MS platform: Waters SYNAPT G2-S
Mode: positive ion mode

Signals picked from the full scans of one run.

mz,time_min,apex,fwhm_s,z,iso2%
228.8863,1.37,1.5e2,44,-,-
150.9149,1.45,1.4e3,56,-,-
111.9685,1.45,7.4e2,88,-,-
134.9424,1.45,5.0e2,56,-,-
140.9612,1.45,4.6e2,20,-,-
289.9377,1.45,4.0e2,31,-,-
207.9681,1.45,3.4e2,33,-,-
199.0506,1.45,2.5e2,15,-,-
159.9694,1.45,2.4e2,56,-,-
174.9304,1.45,2.3e2,36,-,-
288.9189,1.45,2.0e2,48,-,-
285.9461,1.45,1.8e2,51,-,-
228.9081,1.45,1.1e2,33,-,-
113.9768,1.51,2.0e3,59,-,-
229.8999,1.51,1.9e3,40,-,-
173.9305,1.51,1.1e3,56,-,-
208.9562,1.51,8.1e2,36,-,-
279.8648,1.51,6.2e2,51,-,-
357.8431,1.51,5.3e2,33,-,-
185.9852,1.51,4.9e2,41,-,-
210.9652,1.51,4.7e2,33,-,-
328.9674,1.51,3.9e2,49,-,-
153.0081,1.51,2.9e2,56,-,-
234.9515,1.51,2.6e2,36,-,-
396.7919,1.51,2.3e2,36,-,-
174.1289,1.51,2.2e2,61,-,-
329.8441,1.51,1.8e2,41,-,-
167.9941,1.51,1.3e2,41,-,-
251.9076,1.56,6.7e2,48,-,-
305.9520,1.56,6.6e2,36,-,-
139.9637,1.56,6.2e2,61,-,-
189.9460,1.56,4.4e2,51,-,-
385.8409,1.56,4.3e2,31,-,-
411.7585,1.56,3.9e2,33,-,-
156.9623,1.56,3.8e2,23,-,-
209.9388,1.56,3.4e2,72,-,-
216.9414,1.56,3.4e2,49,-,-
230.8879,1.56,3.2e2,24,-,-
158.9661,1.56,3.1e2,31,-,-
255.8793,1.56,3.0e2,112,-,-
278.9842,1.56,3.0e2,40,-,-
231.8988,1.56,2.1e2,15,-,-
211.9585,1.56,2.0e2,23,-,-
211.9809,1.56,1.4e2,31,-,-
217.8946,1.56,1.2e2,36,-,-
219.9356,1.64,7.2e2,72,-,-
127.9799,1.64,5.0e2,53,-,-
247.8950,1.64,4.2e2,36,-,-
262.8578,1.64,3.7e2,59,-,-
285.8812,1.64,2.5e2,155,-,-
280.0942,1.64,1.3e2,23,-,-
307.8608,1.70,6.0e2,43,-,-
269.9211,1.70,3.0e2,23,-,-
228.8915,1.70,2.8e2,48,-,-
339.8335,1.70,2.8e2,31,-,-
234.8647,1.70,2.4e2,52,-,-
177.1276,1.70,2.3e2,36,-,-
135.0449,1.70,1.6e2,20,-,-
237.9598,1.78,5.0e2,56,-,-
348.8861,1.78,3.7e2,20,-,-
143.9598,1.78,3.6e2,61,-,-
137.9645,1.78,3.5e2,79,-,-
230.8929,1.78,3.1e2,25,-,-
199.1828,1.78,2.7e2,68,-,-
172.8628,1.78,2.3e2,33,-,-
194.1181,1.84,1.3e3,28,-,-
193.9316,1.84,5.2e2,63,-,-
365.1555,1.84,4.0e2,40,-,-
178.9100,1.84,4.0e2,61,-,-
275.8859,1.84,3.5e2,24,-,-
351.1903,1.84,3.4e2,31,-,-
389.8133,1.84,2.8e2,51,-,-
310.9412,1.84,2.4e2,28,-,-
205.9702,1.91,3.6e2,20,-,-
291.8603,1.91,2.8e2,40,-,-
178.1214,1.91,2.5e2,44,-,-
189.0440,1.97,1.6e3,16,1,-
114.0917,1.97,5.3e2,36,-,-
335.8604,1.97,2.8e2,56,-,-
367.8292,1.97,2.8e2,97,-,-
156.0029,1.97,1.9e2,20,-,-
212.1185,2.03,2.1e3,20,-,-
195.1210,2.03,3.4e2,96,-,-
220.9343,2.03,2.7e2,63,-,-
157.0840,2.11,2.2e3,16,-,-
289.1630,2.11,2.2e3,23,-,-
201.0736,2.11,2.1e3,20,-,-
160.0766,2.11,2.0e3,20,-,-
371.2274,2.11,1.8e3,20,-,-
213.1101,2.11,1.2e3,28,-,-
115.9800,2.11,2.9e2,36,-,-
124.0867,2.11,2.7e2,21,-,-
185.1155,2.11,1.8e2,40,-,-
297.8749,2.11,1.7e2,40,-,-
432.2792,2.17,1.6e3,16,-,-
197.1294,2.17,1.1e3,23,-,-
116.9687,2.17,9.0e2,16,-,-
241.8842,2.17,5.1e2,64,-,-
132.1015,2.17,3.8e2,23,-,-
308.8712,2.17,1.9e2,23,-,-
